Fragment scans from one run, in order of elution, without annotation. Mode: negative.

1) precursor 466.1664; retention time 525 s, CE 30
57.0734 3
57.9084 3
78.9590 100
88.1011 3
99.9258 7
111.8536 4
115.9207 9
140.0117 76
196.0379 9
235.1650 5
268.2727 9
397.8358 4
405.2774 27
422.1730 6
453.1567 8

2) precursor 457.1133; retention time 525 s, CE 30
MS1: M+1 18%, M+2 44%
161.8953 5
162.8934 84
425.1232 100

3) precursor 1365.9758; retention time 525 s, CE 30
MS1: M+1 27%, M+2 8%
107.0870 80
289.8317 73
495.6797 81
1072.7833 92
1338.4526 100

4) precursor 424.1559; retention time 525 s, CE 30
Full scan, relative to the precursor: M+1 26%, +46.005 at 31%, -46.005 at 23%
99.9258 78
115.9207 100
116.9286 48
144.9234 21
339.1984 6
379.1580 49

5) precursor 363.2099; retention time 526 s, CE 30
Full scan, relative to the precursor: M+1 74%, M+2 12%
73.8869 2
99.9258 4
115.9672 8
158.9789 3
202.9292 3
294.6783 3
363.2101 100

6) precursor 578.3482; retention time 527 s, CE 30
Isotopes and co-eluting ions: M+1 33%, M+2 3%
61.9881 100

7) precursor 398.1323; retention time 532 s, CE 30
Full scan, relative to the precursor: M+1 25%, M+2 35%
99.9258 59
115.9208 13
116.9286 13
118.8997 99
118.9240 34
134.8946 11
135.9023 24
362.1554 44
398.1319 100

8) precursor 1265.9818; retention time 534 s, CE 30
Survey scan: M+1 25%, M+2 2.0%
306.2891 80
788.9922 84
847.6403 100
1206.4041 87

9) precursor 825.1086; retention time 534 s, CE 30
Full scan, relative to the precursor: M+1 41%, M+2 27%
55.9983 14
67.0812 17
94.9970 68
138.0268 17
147.9946 27
155.0148 27
158.1896 18
173.0255 100
201.0211 21
288.2672 19
329.0480 42
639.8227 19
757.0379 24
796.2869 22

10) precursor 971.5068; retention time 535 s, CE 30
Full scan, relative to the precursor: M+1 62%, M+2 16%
53.0125 3
78.9590 17
152.9959 100
198.8788 4
247.0254 4
252.0162 4
308.0990 5
433.2312 5
504.4330 4

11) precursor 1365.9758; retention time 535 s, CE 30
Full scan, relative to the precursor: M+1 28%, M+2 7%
70.5129 43
81.6450 38
87.7690 45
91.8067 100
148.3058 56
152.0941 45
162.5397 48
838.2096 56

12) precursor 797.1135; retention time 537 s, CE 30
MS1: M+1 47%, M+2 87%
80.0491 7
127.0145 9
146.0072 8
155.0146 34
196.0761 10
231.0124 51
304.7752 9
309.0415 46
329.0465 100
399.1310 10

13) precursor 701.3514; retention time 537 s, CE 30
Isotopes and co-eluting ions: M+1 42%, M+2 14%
100.9337 4
115.9207 100
116.9292 3
158.9755 37
226.2571 3
300.9135 3
546.3967 3

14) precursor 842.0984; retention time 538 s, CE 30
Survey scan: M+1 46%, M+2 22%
61.0320 4
61.9881 100
198.0696 5
611.7289 5

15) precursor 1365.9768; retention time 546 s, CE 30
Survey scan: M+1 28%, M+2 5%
273.1464 80
293.1744 76
306.9966 87
422.3219 84
437.1143 92
1290.9991 100

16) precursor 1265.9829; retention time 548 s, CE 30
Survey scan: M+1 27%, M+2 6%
76.9333 70
112.0511 77
182.0623 79
379.7879 89
397.9427 100
648.0356 91
750.4486 86

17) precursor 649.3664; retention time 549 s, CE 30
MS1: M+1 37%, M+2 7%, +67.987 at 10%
78.9590 100
96.9696 27
151.0785 6
357.0894 85
413.2878 6
428.3092 5
447.4767 6
473.0376 6
541.3558 5
649.3625 23

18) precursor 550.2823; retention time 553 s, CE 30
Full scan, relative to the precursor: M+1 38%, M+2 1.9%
61.9879 6
96.9600 56
219.8455 3
465.3047 100
550.2812 42

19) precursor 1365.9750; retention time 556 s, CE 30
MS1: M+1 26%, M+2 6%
233.7594 74
751.7589 100
1113.0935 89
1166.1544 91

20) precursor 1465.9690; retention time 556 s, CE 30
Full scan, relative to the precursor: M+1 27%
50.0324 58
71.0333 73
177.7928 90
407.9715 85
971.1758 100

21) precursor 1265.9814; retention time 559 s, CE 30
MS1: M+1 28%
225.1978 94
314.1189 84
523.6106 92
1113.1447 98
1202.5245 100

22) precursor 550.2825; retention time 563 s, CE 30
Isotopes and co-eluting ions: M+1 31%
61.9879 5
96.9600 57
465.3040 100
466.3067 5
550.2817 45

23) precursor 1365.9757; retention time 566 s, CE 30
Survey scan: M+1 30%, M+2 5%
77.0360 67
106.9909 79
160.9682 84
203.0631 81
225.7939 74
286.7739 76
329.1207 98
783.7673 92
957.6386 100

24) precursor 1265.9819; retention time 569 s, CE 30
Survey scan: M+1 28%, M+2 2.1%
79.0510 72
130.1095 79
398.7727 100
438.3989 82
872.3469 93

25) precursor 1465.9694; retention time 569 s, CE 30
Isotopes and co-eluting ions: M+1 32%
280.2320 73
488.9388 73
802.9831 79
960.1513 100
1452.6028 91

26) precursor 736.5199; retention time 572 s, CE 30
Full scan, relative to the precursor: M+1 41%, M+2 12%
52.9920 3
61.9331 3
180.8891 4
410.8024 4
736.5200 100

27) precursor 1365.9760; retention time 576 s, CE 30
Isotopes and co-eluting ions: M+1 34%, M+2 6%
104.9833 76
131.1727 80
150.8196 66
391.0258 80
602.8068 80
834.1281 100
1142.5214 93

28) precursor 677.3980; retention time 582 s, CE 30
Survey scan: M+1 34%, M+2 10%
78.9590 100
96.9694 26
307.9107 6
323.1015 4
357.0891 45
389.7175 5
577.5580 5
677.3945 54

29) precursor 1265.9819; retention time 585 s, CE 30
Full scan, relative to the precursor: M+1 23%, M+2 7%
158.1425 65
203.2526 81
215.1476 75
282.7537 70
306.9474 100
408.9600 77

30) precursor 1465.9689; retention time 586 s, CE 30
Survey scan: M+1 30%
65.0257 69
69.0349 79
79.0749 84
82.0896 83
127.0778 85
381.1148 89
736.9474 92
1202.1323 100
1441.6897 100

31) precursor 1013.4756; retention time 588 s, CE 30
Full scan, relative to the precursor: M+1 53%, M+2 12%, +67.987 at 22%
115.8705 12
152.9953 100
279.2321 52
507.2711 17
581.3713 13
709.4066 18

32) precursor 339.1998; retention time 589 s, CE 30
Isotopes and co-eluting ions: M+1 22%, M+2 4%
61.9882 2
76.0390 2
129.0383 2
183.0118 5
339.2000 100

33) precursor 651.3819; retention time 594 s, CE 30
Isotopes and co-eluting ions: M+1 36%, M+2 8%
78.9590 100
92.0145 5
96.9695 27
106.1018 6
184.9743 6
198.0538 6
211.1836 6
342.1954 7
357.0901 47
651.3805 55

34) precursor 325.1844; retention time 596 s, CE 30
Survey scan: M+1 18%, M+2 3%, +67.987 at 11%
137.9376 1
183.0118 3
325.1844 100

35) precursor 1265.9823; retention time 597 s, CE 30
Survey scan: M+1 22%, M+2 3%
50.9780 60
161.0505 70
225.1105 70
986.7822 82
1247.2184 100

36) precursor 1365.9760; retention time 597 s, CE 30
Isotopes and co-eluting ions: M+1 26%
51.9766 72
100.9060 86
139.8425 72
200.1556 88
202.7833 96
220.9189 80
518.6581 100

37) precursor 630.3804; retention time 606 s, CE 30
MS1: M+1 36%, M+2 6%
61.9881 100
308.1328 3
351.0874 3
561.1497 3

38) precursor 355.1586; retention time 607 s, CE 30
89.8876 4
99.9257 51
115.9207 39
116.9286 93
269.0736 4
325.1488 6
355.1579 100

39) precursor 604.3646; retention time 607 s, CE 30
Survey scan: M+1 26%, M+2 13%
61.9881 100
69.9030 4
74.9798 4
158.9767 5
433.3494 5
474.4359 5

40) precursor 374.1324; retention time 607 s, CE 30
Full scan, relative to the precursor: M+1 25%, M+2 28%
99.9258 54
106.1222 4
115.9204 19
116.9286 7
118.8999 37
118.9240 48
134.8950 4
135.9024 18
338.1557 31
374.1320 100

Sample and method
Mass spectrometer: Thermo Q Exactive Orbitrap
Method: negative mode
Run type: pooled QC
Sample: sample source: Heart; chromatography: Reversed phase; Imtakt Cadenza CD-C18 (150 x 2.1mm, 3um); genotype: WT; material: Heart
Dataset: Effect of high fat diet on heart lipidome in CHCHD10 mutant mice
